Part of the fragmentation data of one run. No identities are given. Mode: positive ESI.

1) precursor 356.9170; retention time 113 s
156.980 48; 173.071 46; 184.017 39; 231.055 43; 239.105 29; 258.934 42; 295.204 25; 313.194 100; 323.227 26; 331.215 37; 339.219 35; 341.241 26; 354.874 33; 355.136 26

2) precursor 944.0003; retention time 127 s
156.986 51; 157.063 6; 329.239 24; 625.813 41; 719.983 26; 740.731 28; 772.784 47; 781.703 21; 807.771 43; 812.596 47; 870.152 19; 943.988 100

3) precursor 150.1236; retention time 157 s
97.961 22; 134.089 25; 134.935 39; 135.095 100; 150.122 31

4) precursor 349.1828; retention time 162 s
110.064 35; 120.069 36; 135.044 52; 152.113 33; 177.090 29; 207.105 28; 238.051 12; 238.137 32; 239.173 13; 248.891 25; 295.197 26; 317.072 27; 331.209 35; 349.180 100

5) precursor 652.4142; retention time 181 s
169.138 27; 197.123 44; 213.155 25; 216.134 31; 226.942 41; 227.095 28; 244.127 100; 245.120 39; 249.164 28; 255.128 35; 310.212 27; 372.158 29; 381.290 27; 382.297 22; 385.873 37; 389.159 30; 394.250 27; 402.234 23; 427.271 25; 440.243 32; 440.303 32; 446.843 25; 449.151 21; 466.944 28; 519.156 27; 554.287 20; 569.268 23; 609.118 25

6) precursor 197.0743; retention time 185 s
134.936 43; 135.019 27; 137.052 32; 158.969 40; 167.095 16; 169.068 100; 176.892 28; 176.971 29; 178.058 31; 187.142 15; 194.982 40; 195.087 54

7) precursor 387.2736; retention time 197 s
120.076 11; 149.020 14; 159.936 17; 178.116 27; 186.087 18; 205.127 100; 205.262 3; 206.175 5; 237.094 14; 263.154 9; 263.180 14; 286.986 16; 292.904 11; 320.279 11; 330.239 10; 331.227 18; 344.132 22; 360.264 15; 368.150 11

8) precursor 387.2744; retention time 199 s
53.976 7; 72.021 8; 84.102 5; 108.115 8; 142.136 10; 149.018 5; 178.115 33; 196.125 7; 198.795 8; 204.132 10; 204.909 2; 205.012 7; 205.126 100; 206.130 26; 206.181 5; 239.025 9; 248.998 5; 272.029 4; 278.011 9; 281.008 15; 293.702 4; 339.212 8; 352.867 8; 359.238 2; 368.204 7; 385.310 8

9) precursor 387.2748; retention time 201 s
86.029 2; 90.871 3; 95.873 4; 111.915 3; 125.860 4; 128.109 3; 160.962 4; 178.116 21; 180.119 2; 187.087 3; 195.060 2; 195.992 3; 196.124 6; 203.054 3; 204.980 3; 205.127 100; 206.130 15; 207.056 3; 207.143 4; 221.053 3; 230.046 4; 247.794 3; 284.904 3; 302.194 3; 341.237 3; 343.063 3; 359.233 3; 359.265 3

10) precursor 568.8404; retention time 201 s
205.128 28; 210.039 26; 215.135 45; 230.108 100; 235.996 6; 249.152 52; 326.835 22; 336.830 31; 361.213 33; 368.964 28; 369.216 35; 385.232 31; 431.014 39; 448.823 19; 454.285 33; 472.204 27; 566.784 34

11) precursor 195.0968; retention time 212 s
93.054 51; 122.050 38; 140.948 14; 140.964 47; 141.059 55; 158.966 41; 166.936 29; 167.015 46; 169.024 45; 171.044 100; 175.933 36; 176.973 51; 177.208 5

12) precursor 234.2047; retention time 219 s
73.011 21; 118.083 32; 166.928 27; 186.180 100; 194.940 22; 201.924 17; 218.952 30

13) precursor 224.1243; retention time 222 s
108.034 21; 111.976 22; 116.987 18; 121.024 28; 129.070 31; 136.033 21; 150.083 23; 153.050 24; 179.053 100; 180.060 23; 180.089 29; 185.914 15

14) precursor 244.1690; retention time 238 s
106.076 36; 112.067 33; 130.057 65; 130.126 8; 140.186 32; 157.975 39; 159.066 100; 160.967 23; 161.071 24; 172.072 40; 184.074 4; 199.093 45; 202.210 39; 225.032 26; 228.225 26

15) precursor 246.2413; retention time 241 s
91.049 100; 108.082 36; 115.045 36; 128.053 44; 134.899 30; 149.025 37; 159.062 65; 160.070 26; 165.085 47; 170.146 36; 172.072 41; 173.980 43; 202.210 45; 244.161 95

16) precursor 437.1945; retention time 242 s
115.064 37; 127.071 47; 145.097 35; 188.221 28; 198.986 11; 216.117 42; 263.248 38; 265.121 5; 303.118 15; 371.832 29; 376.242 19; 437.191 100

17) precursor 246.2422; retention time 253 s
70.099 32; 99.894 37; 109.096 28; 132.076 26; 133.056 34; 143.051 20; 144.994 16; 145.047 37; 150.974 26; 158.055 23; 159.062 100; 172.072 47; 173.073 24; 178.156 11; 182.904 25; 186.082 7; 209.014 16; 217.133 24; 220.875 18; 228.227 24; 229.232 24; 243.851 29; 244.161 37; 244.193 12

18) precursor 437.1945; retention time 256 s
129.917 12; 131.081 17; 158.957 19; 171.142 19; 191.030 13; 206.093 27; 258.889 19; 287.020 19; 291.208 20; 304.124 19; 305.096 11; 307.827 16; 324.921 17; 336.878 18; 385.334 28; 402.235 19; 403.257 20; 428.824 25; 435.238 18; 437.190 100

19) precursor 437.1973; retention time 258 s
102.066 51; 135.017 5; 137.087 29; 146.975 36; 148.928 21; 158.974 29; 178.114 26; 179.999 23; 220.246 11; 222.105 35; 226.922 40; 230.913 35; 241.109 41; 249.215 8; 294.016 12; 324.018 35; 342.872 29; 365.123 30; 369.202 22; 375.016 33; 375.174 24; 425.054 36; 434.383 29; 435.084 32; 437.191 100

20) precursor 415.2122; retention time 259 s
91.046 30; 105.071 39; 117.910 42; 119.080 100; 120.082 33; 128.871 27; 132.101 38; 135.074 43; 161.121 49; 189.060 26; 208.939 50; 268.236 54; 271.987 49; 310.142 50; 333.091 43; 339.216 44; 353.182 42; 368.888 46; 385.190 36

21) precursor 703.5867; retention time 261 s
106.960 17; 107.958 22; 128.953 18; 184.067 100; 229.142 16; 236.890 16; 324.889 19; 332.961 21; 338.297 11; 360.205 14; 393.225 14; 423.874 11; 433.861 18; 433.903 17; 437.191 12; 453.142 19; 456.188 5; 459.295 17; 473.789 9; 492.881 12; 494.835 12; 529.000 3; 595.168 14; 601.114 10; 625.029 15; 648.832 14

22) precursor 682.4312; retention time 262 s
127.040 25; 183.060 18; 327.963 28; 331.996 26; 347.915 33; 368.892 28; 406.307 27; 437.149 27; 437.193 100; 437.337 13; 438.196 21; 438.282 6; 439.204 20; 440.195 19; 454.761 32; 457.080 23; 459.009 23; 463.813 16; 490.811 17; 511.786 19; 529.728 15; 568.743 23; 591.765 16; 630.332 15; 650.617 5; 680.404 13

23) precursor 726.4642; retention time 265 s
181.119 34; 248.279 38; 302.090 36; 311.092 12; 312.247 100; 313.254 33; 329.083 20; 339.035 23; 349.136 20; 355.162 37; 420.203 32; 437.183 24; 457.177 22; 465.214 28; 473.160 21; 473.844 11; 495.847 19; 498.767 30; 543.465 20; 543.506 45; 544.397 25; 569.173 47; 586.225 26; 611.153 20; 618.760 16; 624.887 14; 666.499 16; 679.707 29

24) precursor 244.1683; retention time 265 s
56.993 11; 73.099 10; 91.926 12; 97.983 9; 113.052 7; 119.899 8; 120.077 10; 133.090 11; 135.079 13; 144.071 11; 152.919 9; 157.093 11; 159.065 22; 172.071 11; 172.174 3; 184.201 18; 202.037 12; 224.975 9; 226.203 8; 228.230 12; 235.959 10; 242.101 10; 242.156 15; 244.166 100

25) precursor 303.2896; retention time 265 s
54.041 40; 102.088 61; 113.054 100; 135.072 53; 137.061 43; 140.098 50; 162.893 36; 204.101 51; 220.884 44; 224.906 47; 240.220 53; 250.946 45; 278.951 47; 284.165 53; 286.174 39; 288.146 19

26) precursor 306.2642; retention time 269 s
113.057 43; 113.111 6; 115.034 52; 125.044 28; 162.105 35; 183.935 42; 184.857 35; 191.114 28; 204.926 36; 214.212 100; 214.794 10; 215.083 12; 215.208 31; 226.209 28; 258.236 31; 259.247 35; 288.251 45; 304.165 26

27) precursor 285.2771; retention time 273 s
112.885 12; 113.048 21; 127.091 22; 137.010 21; 142.084 19; 159.062 57; 160.071 28; 161.073 29; 172.070 100; 174.088 17; 174.109 11; 196.070 17; 202.071 21; 226.104 22; 228.134 26; 239.253 26; 244.249 16; 264.913 15; 268.160 25; 270.274 29

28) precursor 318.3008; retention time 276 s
88.071 29; 102.083 21; 132.094 19; 146.021 24; 150.113 24; 157.078 16; 166.083 19; 172.059 17; 186.919 22; 211.104 19; 218.875 18; 220.125 25; 233.071 24; 240.048 15; 241.922 17; 241.993 20; 246.052 18; 249.061 15; 256.259 100; 256.283 28; 257.264 29; 259.033 16; 270.282 20; 281.025 25; 284.867 15; 305.180 21; 316.320 21; 318.297 45

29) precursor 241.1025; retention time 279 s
101.939 33; 119.081 36; 125.065 42; 130.060 33; 131.824 14; 159.062 100; 160.070 33; 170.055 28; 172.072 36; 180.076 12; 184.071 38; 185.079 28; 211.092 16; 215.074 47

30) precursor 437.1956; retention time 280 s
175.071 9; 180.095 5; 197.032 7; 214.914 12; 229.151 8; 250.186 7; 258.998 7; 299.685 5; 303.107 10; 304.134 8; 317.114 6; 350.204 7; 362.140 2; 367.185 7; 373.168 5; 419.200 7; 428.448 9; 437.193 100

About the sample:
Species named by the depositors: Bacteria
MS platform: maXis
Sample: method: maXis LC-MS/MS; health: cystic fibrosis; material: bacterial culture; medium: artificial sputum medium
Data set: CF sputum bacterial isolates
Accession: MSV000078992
